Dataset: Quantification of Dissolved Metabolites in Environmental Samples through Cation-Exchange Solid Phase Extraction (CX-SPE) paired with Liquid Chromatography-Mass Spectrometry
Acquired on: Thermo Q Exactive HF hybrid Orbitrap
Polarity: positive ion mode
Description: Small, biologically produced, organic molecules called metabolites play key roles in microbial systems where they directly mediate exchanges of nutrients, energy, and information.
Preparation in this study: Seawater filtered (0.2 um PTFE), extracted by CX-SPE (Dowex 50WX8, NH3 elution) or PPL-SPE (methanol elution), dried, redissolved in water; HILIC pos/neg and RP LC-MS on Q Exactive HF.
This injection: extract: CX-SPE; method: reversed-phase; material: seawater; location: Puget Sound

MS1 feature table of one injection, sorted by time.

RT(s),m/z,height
37,109.522,4.3e5
37,196.017,3.7e5
37,196.048,3.6e5
37,186.185,1.2e5
37,115.087,1.2e5
37,228.232,1.0e5
38,215.087,3.3e5
38,152.995,2.8e5
38,210.058,2.4e5
38,232.908,3.1e5
38,245.078,1.2e5
38,128.019,4.4e5
38,186.965,4.3e5
38,152.036,3.9e5
38,110.009,3.5e5
38,141.984,3.4e5
38,130.967,2.9e5
38,275.889,2.8e5
38,182.033,2.6e5
38,184.986,2.4e5
38,99.513,2.4e5
38,170.469,2.2e5
38,148.977,1.9e5
38,180.894,1.8e5
38,174.953,1.8e5
38,290.867,1.7e5
38,224.876,1.7e5
38,111.985,1.6e5
38,141.955,1.6e5
38,272.944,1.6e5
38,114.972,1.6e5
38,391.284,1.4e5
38,413.267,1.3e5
38,275.991,1.3e5
38,176.972,1.3e5
38,358.854,1.3e5
38,193.131,9.8e4
38,294.878,9.3e4
38,153.949,8.8e4
38,169.046,8.7e4
38,181.988,8.5e4
38,215.988,6.6e4
39,156.954,4.1e5
39,238.977,4.1e5
39,141.959,3.2e5
39,280.838,2.5e5
39,149.953,2.0e5
39,168.954,1.9e5
39,214.913,1.9e5
39,282.835,1.7e5
39,296.935,1.5e5
39,151.950,1.4e5
39,182.948,1.3e5
39,200.877,1.3e5
39,185.942,1.1e5
39,260.956,1.1e5
39,374.952,7.7e4
39,193.974,4.6e5
39,90.526,4.5e5
39,303.914,4.0e5
39,276.933,2.9e5
39,138.907,2.7e5
39,256.821,2.7e5
39,196.865,2.6e5
39,210.906,2.6e5
39,152.947,2.5e5
39,303.895,2.3e5
39,293.866,2.3e5
39,268.864,1.8e5
39,314.779,1.5e5
39,258.818,1.3e5
39,328.820,1.3e5
39,303.924,1.2e5
39,377.971,1.1e5
39,326.823,1.1e5
39,261.961,1.1e5
39,222.889,1.0e5
39,272.871,1.0e5
39,441.814,1.0e5
39,322.811,9.6e4
39,229.971,9.2e4
39,198.957,8.8e4
39,167.963,7.9e4
39,129.979,7.6e4
39,313.923,3.4e5
39,345.925,3.3e5
39,460.858,3.1e5
39,417.797,3.0e5
39,198.862,2.8e5
39,404.897,2.5e5
39,462.855,2.5e5
39,264.853,2.5e5
39,266.850,2.3e5
39,322.959,2.3e5
39,371.883,2.2e5
39,336.852,2.1e5
39,415.800,2.1e5
39,317.930,2.1e5
39,254.824,2.1e5
39,334.837,2.1e5
39,148.926,2.1e5
39,427.826,2.0e5
39,383.855,2.0e5
39,257.949,2.0e5
39,425.828,1.9e5
39,361.835,1.9e5
39,148.935,1.8e5
39,280.890,1.8e5
39,303.877,1.8e5
39,392.796,1.6e5
39,390.799,1.5e5
39,225.976,1.5e5
39,322.848,1.5e5
39,324.808,1.4e5
39,404.839,1.4e5
39,338.985,1.3e5
39,518.817,1.1e5
39,338.849,1.1e5
39,156.027,1.1e5
39,266.887,1.1e5
39,282.900,9.8e4
39,360.916,9.5e4
39,212.903,9.2e4
39,167.991,9.1e4
39,278.102,8.1e4
40,367.870,4.4e5
40,252.046,4.1e5
40,264.890,3.7e5
40,274.881,3.7e5
40,412.853,3.4e5
40,435.858,3.3e5
40,346.881,2.8e5
40,276.879,2.6e5
40,367.907,2.6e5
40,400.828,2.6e5
40,332.840,2.2e5
40,402.825,2.2e5
40,381.911,2.2e5
40,503.845,2.1e5
40,250.051,2.1e5
40,96.922,1.9e5
40,505.917,1.9e5
40,480.916,1.8e5
40,470.887,1.6e5
40,470.812,1.5e5
40,202.069,1.4e5
40,211.960,1.4e5
40,495.813,1.3e5
40,493.816,1.2e5
40,170.958,1.2e5
40,538.875,1.2e5
40,332.877,1.1e5
40,348.878,1.0e5
40,449.898,1.0e5
40,263.088,8.9e4
40,155.079,8.9e4
40,162.967,8.8e4
40,210.888,8.0e4
40,348.825,7.4e4
40,140.068,4.4e5
40,354.895,4.2e5
40,513.874,3.6e5
40,344.866,3.5e5
40,356.909,3.3e5
40,280.092,3.2e5
40,379.896,3.1e5
40,412.929,3.0e5
40,478.844,2.9e5
40,274.919,2.8e5
40,197.981,2.4e5
40,286.907,1.9e5
40,414.868,1.9e5
40,342.906,1.5e5
40,468.815,1.5e5
40,304.059,1.3e5
40,292.929,1.3e5
40,267.978,1.2e5
40,177.061,1.2e5
40,368.883,1.2e5
40,571.833,1.2e5
40,492.885,1.1e5
40,267.927,1.1e5
40,236.907,9.9e4
40,180.952,9.7e4
40,536.803,9.6e4
40,334.987,9.5e4
40,213.110,9.4e4
40,523.903,4.5e5
40,435.105,4.2e5
40,128.069,4.2e5
40,273.013,3.8e5
40,232.897,3.6e5
40,422.882,3.4e5
40,255.978,3.3e5
40,556.860,3.1e5
40,393.120,3.1e5
40,581.109,2.6e5
40,300.895,2.3e5
40,457.961,2.3e5
40,335.914,2.1e5
40,424.897,2.1e5
40,168.074,1.9e5
40,304.894,1.8e5
40,490.870,1.7e5
40,126.895,1.5e5
40,177.025,1.5e5
40,234.894,1.5e5
40,124.898,1.5e5
40,437.102,1.4e5
40,210.978,1.3e5
40,164.029,1.2e5
40,205.947,1.2e5
40,403.902,1.1e5
40,139.011,9.0e4
41,326.901,4.2e5
41,513.121,3.8e5
41,181.058,2.6e5
41,154.059,2.4e5
41,178.059,1.9e5
41,305.912,3.7e5
41,530.111,3.7e5
41,165.925,3.6e5
41,429.919,2.2e5
41,191.040,1.9e5
41,284.968,1.9e5
41,149.956,1.6e5
41,245.074,1.5e5
41,198.965,1.2e5
41,419.853,4.1e5
41,213.036,3.8e5
41,102.078,3.2e5
41,474.951,3.2e5
41,148.993,3.1e5
41,110.072,3.1e5
41,291.909,3.0e5
41,515.866,3.0e5
41,258.989,2.6e5
41,376.886,2.4e5
41,284.917,2.2e5
41,163.993,1.6e5
41,210.964,1.6e5
41,461.863,1.6e5
41,298.014,1.6e5
41,223.960,1.4e5
41,241.932,1.3e5
41,169.949,1.1e5
41,270.938,1.0e5
42,175.119,4.2e5
42,717.056,4.1e5
42,356.883,4.1e5
42,205.118,3.0e5
42,215.064,2.9e5
42,160.083,2.7e5
42,368.005,2.5e5
42,802.034,2.3e5
42,623.099,2.3e5
42,203.053,2.1e5
42,546.098,2.1e5
42,203.040,1.6e5
42,180.087,1.4e5
42,428.944,1.3e5
42,258.961,1.1e5
42,95.061,1.1e5
42,441.861,4.5e5
42,120.066,4.1e5
42,194.102,3.6e5
42,538.122,3.6e5
42,271.905,3.6e5
42,146.980,3.5e5
42,194.120,3.3e5
42,360.969,3.3e5
42,397.909,3.2e5
42,379.150,2.8e5
42,312.932,2.7e5
42,259.148,2.7e5
42,105.066,2.6e5
42,365.106,2.3e5
42,229.082,2.3e5
42,478.098,2.3e5
42,163.071,2.2e5
42,144.066,2.1e5
42,192.087,2.1e5
42,224.113,1.9e5
42,302.171,1.8e5
42,204.098,1.7e5
42,154.072,1.5e5
42,198.124,1.5e5
42,113.108,1.5e5
42,146.092,1.4e5
42,185.056,1.4e5
42,227.064,1.4e5
42,149.056,1.3e5
42,198.085,1.3e5
42,90.056,1.3e5
42,155.043,1.2e5
42,248.113,1.2e5
42,199.069,1.1e5
42,220.093,8.0e4
42,206.102,4.3e5
42,176.103,3.8e5
42,152.046,3.7e5
42,166.053,3.7e5
42,199.975,3.5e5
42,160.108,3.3e5
42,202.014,3.2e5
42,231.098,2.9e5
42,131.057,2.7e5
42,192.123,2.2e5
42,374.195,1.9e5
42,240.095,1.8e5
42,119.961,1.7e5
42,101.950,1.6e5
42,289.971,1.6e5
42,447.230,1.5e5
42,196.061,1.4e5
42,262.140,1.3e5
42,145.072,1.3e5
42,247.093,1.1e5
42,266.124,1.1e5
42,238.129,1.0e5
42,222.999,8.5e4
42,337.153,4.3e5
42,113.035,4.2e5
42,355.900,4.1e5
42,176.067,3.9e5
42,111.056,3.3e5
42,90.092,3.3e5
42,120.102,3.2e5
42,456.106,3.2e5
42,248.124,3.0e5
42,245.023,1.8e5
42,200.103,1.7e5
42,164.067,1.6e5
42,103.087,1.6e5
42,221.113,1.5e5
42,303.952,1.5e5
42,261.108,1.5e5
42,178.998,1.5e5
42,168.025,1.4e5
42,275.124,1.4e5
42,234.109,1.2e5
42,360.150,1.1e5
42,160.072,1.0e5
42,142.098,9.9e4
42,125.104,8.3e4
42,275.135,7.4e4
43,219.098,4.3e5
43,191.103,4.2e5
43,263.087,4.2e5
43,540.101,4.0e5
43,190.107,3.8e5
43,199.960,3.7e5
43,333.129,3.1e5
43,226.971,3.0e5
43,185.067,2.3e5
43,231.043,2.3e5
43,416.965,2.0e5
43,164.128,1.7e5
43,220.118,1.6e5
43,419.998,1.6e5
43,191.066,1.5e5
43,119.084,1.5e5
43,187.940,1.5e5
43,151.112,1.3e5
43,119.082,1.2e5
43,282.118,1.1e5
43,250.129,1.1e5
43,234.097,9.2e4
43,115.087,4.2e5
43,348.900,3.7e5
43,215.066,3.1e5
43,95.019,2.8e5
43,354.012,2.4e5
43,204.087,1.9e5
43,506.900,1.8e5
43,305.932,1.7e5
43,257.037,1.7e5
43,238.085,1.6e5
43,412.009,1.5e5
43,335.948,1.5e5
43,95.025,1.5e5
43,262.104,1.2e5
43,222.097,9.3e4
43,232.027,4.6e5
43,163.962,4.3e5
43,659.944,2.3e5
43,161.056,2.0e5
43,267.989,1.9e5
43,104.107,1.7e5
43,534.084,1.4e5
43,300.976,1.3e5
43,188.034,1.3e5
43,688.190,1.3e5
43,693.145,1.3e5
43,186.185,1.2e5
43,351.943,1.2e5
43,97.077,1.1e5
44,650.033,2.6e5
44,500.883,2.4e5
44,193.155,2.0e5
